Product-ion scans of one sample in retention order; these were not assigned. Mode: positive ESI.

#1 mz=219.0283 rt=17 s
- 219.030 (47),
- 199.982 (5),
- 158.887 (5),
- 156.889 (5),
- 105.082 (5),
- 104.106 (100),
- 103.938 (4)

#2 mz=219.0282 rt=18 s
- 219.027 (90),
- 201.091 (20),
- 194.131 (15),
- 160.039 (17),
- 159.066 (21),
- 150.984 (8),
- 147.112 (15),
- 133.065 (24),
- 132.102 (24),
- 130.054 (17),
- 118.074 (19),
- 104.110 (8),
- 88.076 (18),
- 85.030 (100)

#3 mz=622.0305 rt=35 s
- 622.031 (100),
- 541.006 (4),
- 540.007 (7),
- 477.865 (11),
- 476.003 (6),
- 427.212 (3),
- 415.971 (3),
- 413.990 (3),
- 406.973 (3),
- 351.223 (3),
- 331.951 (6),
- 311.952 (5),
- 309.945 (5),
- 309.278 (3),
- 305.985 (3),
- 292.021 (3),
- 290.928 (3),
- 290.005 (6),
- 245.948 (3),
- 234.182 (3),
- 220.997 (4),
- 185.948 (3)

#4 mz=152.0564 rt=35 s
- 152.055 (100),
- 146.030 (12),
- 136.036 (6),
- 135.029 (17),
- 110.037 (5)

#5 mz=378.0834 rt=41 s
- 370.936 (5),
- 368.456 (6),
- 355.204 (6),
- 309.183 (7),
- 308.973 (8),
- 303.983 (6),
- 292.036 (7),
- 286.783 (6),
- 261.149 (4),
- 253.096 (5),
- 237.022 (4),
- 235.947 (5),
- 227.986 (5),
- 227.037 (5),
- 225.993 (6),
- 206.985 (6),
- 166.089 (6),
- 153.045 (13),
- 152.056 (100),
- 135.028 (4),
- 113.001 (7),
- 110.034 (5)

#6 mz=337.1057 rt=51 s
- 337.104 (100),
- 272.174 (11),
- 250.062 (9),
- 248.942 (9),
- 246.939 (7),
- 241.072 (8),
- 235.048 (7),
- 229.123 (7),
- 227.069 (10),
- 220.029 (11),
- 210.077 (11),
- 203.044 (15),
- 193.942 (9),
- 189.009 (8),
- 173.091 (10),
- 160.072 (11),
- 153.059 (8),
- 152.053 (29),
- 131.000 (8),
- 130.049 (12),
- 114.055 (10),
- 112.057 (12)

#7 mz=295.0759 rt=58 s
- 252.122 (9),
- 223.780 (6),
- 216.936 (10),
- 212.939 (7),
- 212.023 (10),
- 195.036 (7),
- 190.895 (12),
- 181.045 (8),
- 153.065 (9),
- 152.056 (100),
- 152.032 (14),
- 151.074 (10),
- 136.058 (7),
- 136.027 (10),
- 113.053 (19),
- 112.049 (65),
- 97.027 (31)

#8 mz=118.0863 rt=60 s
- 118.088 (100),
- 78.516 (11)

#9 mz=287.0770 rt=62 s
- 285.281 (6),
- 264.015 (9),
- 248.993 (4),
- 241.068 (10),
- 240.021 (9),
- 232.085 (8),
- 225.023 (7),
- 221.065 (9),
- 173.118 (10),
- 169.018 (8),
- 137.071 (24),
- 136.061 (80),
- 112.051 (100),
- 97.027 (22)

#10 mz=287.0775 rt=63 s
- 279.106 (4),
- 271.288 (4),
- 271.176 (4),
- 269.114 (5),
- 239.146 (6),
- 230.997 (5),
- 225.011 (5),
- 219.013 (4),
- 188.927 (5),
- 177.057 (5),
- 173.002 (5),
- 154.997 (4),
- 154.058 (5),
- 137.073 (8),
- 137.045 (10),
- 136.063 (100),
- 113.053 (14),
- 112.050 (86),
- 111.100 (4),
- 97.033 (9)

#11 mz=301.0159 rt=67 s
- 301.017 (40),
- 294.083 (7),
- 281.154 (11),
- 276.070 (11),
- 275.074 (7),
- 269.103 (10),
- 258.159 (12),
- 242.960 (8),
- 236.946 (9),
- 236.890 (6),
- 233.035 (8),
- 232.095 (5),
- 223.056 (10),
- 222.060 (11),
- 221.060 (100),
- 211.209 (8),
- 204.033 (12),
- 186.095 (66),
- 185.078 (16),
- 137.064 (13),
- 136.060 (9),
- 129.101 (17)

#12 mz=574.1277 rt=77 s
- 574.125 (64),
- 526.524 (13),
- 526.479 (5),
- 526.106 (6),
- 500.733 (5),
- 491.053 (6),
- 485.018 (6),
- 482.871 (7),
- 482.110 (5),
- 481.400 (7),
- 441.536 (7),
- 393.028 (7),
- 389.932 (7),
- 374.959 (7),
- 365.888 (6),
- 315.168 (6),
- 273.055 (6),
- 238.997 (5),
- 137.064 (11),
- 136.061 (100),
- 136.037 (5),
- 119.033 (6)

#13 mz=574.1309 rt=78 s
- 574.123 (55),
- 535.293 (4),
- 526.500 (14),
- 480.485 (4),
- 466.092 (5),
- 461.187 (5),
- 454.955 (5),
- 418.360 (5),
- 409.933 (4),
- 339.103 (4),
- 339.067 (5),
- 321.252 (5),
- 256.092 (5),
- 187.970 (5),
- 152.058 (8),
- 152.039 (5),
- 137.065 (5),
- 136.062 (100)

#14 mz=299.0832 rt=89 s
- 299.087 (24),
- 287.980 (6),
- 278.932 (4),
- 270.871 (5),
- 250.103 (5),
- 221.064 (8),
- 211.149 (4),
- 200.128 (4),
- 152.047 (6),
- 137.066 (7),
- 137.045 (4),
- 136.062 (100),
- 119.036 (5)

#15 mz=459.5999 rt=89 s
- 444.100 (8),
- 405.085 (4),
- 392.064 (5),
- 348.076 (10),
- 330.054 (5),
- 314.027 (6),
- 313.142 (6),
- 309.037 (5),
- 286.981 (4),
- 249.053 (4),
- 195.005 (4),
- 194.196 (4),
- 180.095 (8),
- 175.074 (4),
- 153.061 (6),
- 152.057 (54),
- 136.062 (44),
- 135.030 (7),
- 113.054 (4),
- 112.051 (100),
- 97.030 (20)

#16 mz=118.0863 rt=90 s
- 118.086 (100),
- 105.510 (6)

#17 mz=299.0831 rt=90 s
- 299.080 (15),
- 297.229 (6),
- 297.148 (20),
- 276.957 (7),
- 254.035 (5),
- 253.165 (6),
- 234.067 (7),
- 231.103 (15),
- 213.089 (5),
- 209.129 (8),
- 192.105 (6),
- 185.083 (8),
- 175.035 (5),
- 138.173 (5),
- 137.066 (13),
- 136.061 (100),
- 129.057 (15),
- 119.032 (5),
- 119.016 (6),
- 112.048 (6),
- 110.070 (7),
- 97.030 (15)

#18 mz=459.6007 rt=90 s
- 457.113 (5),
- 445.093 (7),
- 444.092 (5),
- 421.061 (5),
- 381.003 (4),
- 364.676 (5),
- 348.064 (12),
- 313.140 (6),
- 180.085 (5),
- 153.059 (6),
- 152.057 (100),
- 136.062 (71),
- 135.031 (7),
- 113.051 (11),
- 112.051 (77),
- 97.029 (9)

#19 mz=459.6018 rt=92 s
- 452.734 (7),
- 444.084 (6),
- 435.051 (6),
- 384.826 (7),
- 370.857 (6),
- 368.791 (12),
- 348.069 (8),
- 320.059 (8),
- 308.192 (6),
- 244.184 (9),
- 230.140 (6),
- 180.087 (9),
- 178.947 (6),
- 177.006 (8),
- 164.057 (13),
- 152.057 (100),
- 136.061 (90),
- 120.043 (6),
- 119.038 (8),
- 113.037 (6),
- 112.049 (29),
- 97.025 (8)

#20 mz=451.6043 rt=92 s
- 449.706 (8),
- 449.455 (10),
- 396.710 (4),
- 344.051 (5),
- 331.060 (5),
- 330.064 (10),
- 284.974 (4),
- 244.091 (7),
- 217.090 (5),
- 205.098 (4),
- 189.092 (4),
- 152.056 (11),
- 136.062 (100),
- 113.058 (5),
- 112.051 (72),
- 97.030 (14)

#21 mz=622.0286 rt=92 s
- 622.030 (100),
- 600.202 (4),
- 556.607 (4),
- 548.606 (4),
- 542.071 (4),
- 540.006 (10),
- 477.984 (9),
- 475.993 (6),
- 393.969 (5),
- 369.010 (3),
- 330.065 (9),
- 247.929 (4),
- 245.932 (4),
- 243.941 (4),
- 182.980 (3),
- 152.056 (44),
- 137.064 (4),
- 136.063 (53),
- 126.069 (4),
- 119.030 (4),
- 112.052 (7),
- 97.027 (4)

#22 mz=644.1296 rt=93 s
- 644.132 (34),
- 642.552 (9),
- 642.303 (7),
- 641.274 (12),
- 568.600 (11),
- 552.041 (11),
- 522.068 (7),
- 487.050 (7),
- 468.115 (7),
- 461.065 (8),
- 428.041 (9),
- 384.126 (8),
- 348.066 (11),
- 331.073 (9),
- 330.052 (15),
- 152.057 (100),
- 143.077 (9),
- 136.062 (81),
- 135.028 (14),
- 119.035 (7),
- 109.050 (7),
- 97.027 (10)

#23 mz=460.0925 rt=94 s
- 460.087 (19),
- 458.237 (6),
- 457.555 (7),
- 457.227 (7),
- 452.211 (7),
- 447.209 (8),
- 343.021 (8),
- 330.064 (11),
- 330.028 (6),
- 314.143 (7),
- 313.143 (18),
- 211.073 (7),
- 181.081 (8),
- 180.088 (9),
- 153.060 (16),
- 153.039 (12),
- 152.057 (100),
- 151.045 (6),
- 136.062 (49),
- 113.034 (9),
- 112.052 (11),
- 97.030 (14)

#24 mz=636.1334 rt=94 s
- 636.139 (29),
- 608.423 (9),
- 574.880 (9),
- 560.626 (9),
- 556.344 (9),
- 554.954 (10),
- 507.605 (10),
- 463.553 (13),
- 419.217 (8),
- 353.974 (9),
- 348.074 (21),
- 331.061 (10),
- 312.122 (8),
- 252.059 (8),
- 187.061 (8),
- 176.995 (9),
- 153.042 (13),
- 152.057 (66),
- 136.063 (100),
- 135.035 (15),
- 114.056 (8),
- 112.052 (22)

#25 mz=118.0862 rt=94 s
- 118.087 (100),
- 118.065 (27),
- 117.056 (11)

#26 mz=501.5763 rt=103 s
- 501.582 (100),
- 499.266 (23),
- 495.905 (14),
- 487.562 (11),
- 468.008 (11),
- 463.241 (14),
- 429.360 (13),
- 425.091 (13),
- 420.352 (11),
- 417.927 (10),
- 382.228 (15),
- 373.080 (11),
- 342.018 (10),
- 330.068 (11),
- 245.076 (57),
- 217.080 (27),
- 201.090 (12),
- 199.071 (16),
- 186.118 (16),
- 185.085 (12),
- 181.060 (10),
- 136.062 (18)

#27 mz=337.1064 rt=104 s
- 337.103 (100),
- 335.083 (8),
- 334.941 (23),
- 331.884 (12),
- 322.784 (9),
- 294.098 (9),
- 293.171 (12),
- 237.139 (9),
- 235.075 (8),
- 233.023 (10),
- 223.113 (12),
- 209.131 (7),
- 209.092 (20),
- 205.065 (9),
- 202.086 (11),
- 178.008 (12),
- 139.043 (8),
- 120.081 (11),
- 110.072 (9),
- 104.050 (9),
- 88.039 (11),
- 84.076 (10)

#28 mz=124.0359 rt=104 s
- 112.873 (51),
- 106.029 (100),
- 96.051 (53),
- 80.051 (51)

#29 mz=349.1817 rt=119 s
- 347.191 (100),
- 347.125 (38),
- 342.722 (54),
- 328.148 (62),
- 319.192 (88),
- 311.002 (46),
- 300.904 (38),
- 292.085 (62),
- 277.013 (40),
- 263.145 (58),
- 245.055 (62),
- 227.096 (87),
- 201.124 (56),
- 186.120 (37),
- 185.097 (90),
- 175.096 (46),
- 153.074 (56),
- 143.083 (38),
- 129.091 (42),
- 116.071 (38),
- 90.055 (37),
- 86.097 (73)

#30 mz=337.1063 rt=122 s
- 337.105 (100),
- 335.193 (8),
- 335.144 (14),
- 331.134 (9),
- 315.043 (8),
- 311.167 (8),
- 303.220 (9),
- 302.130 (10),
- 262.989 (12),
- 244.975 (8),
- 236.156 (8),
- 189.076 (11),
- 185.079 (11),
- 167.021 (8),
- 163.077 (8),
- 162.023 (7),
- 155.054 (7),
- 152.114 (11),
- 142.072 (9),
- 133.089 (7),
- 127.089 (7),
- 100.074 (8)

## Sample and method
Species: Mus musculus
Instrument: maXis
Preparation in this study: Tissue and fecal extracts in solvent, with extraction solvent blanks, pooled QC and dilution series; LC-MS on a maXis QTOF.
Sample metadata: material: fetal intestine; treatment: Streptococcus with saline
Title: CalTech murine model autism study
Keywords: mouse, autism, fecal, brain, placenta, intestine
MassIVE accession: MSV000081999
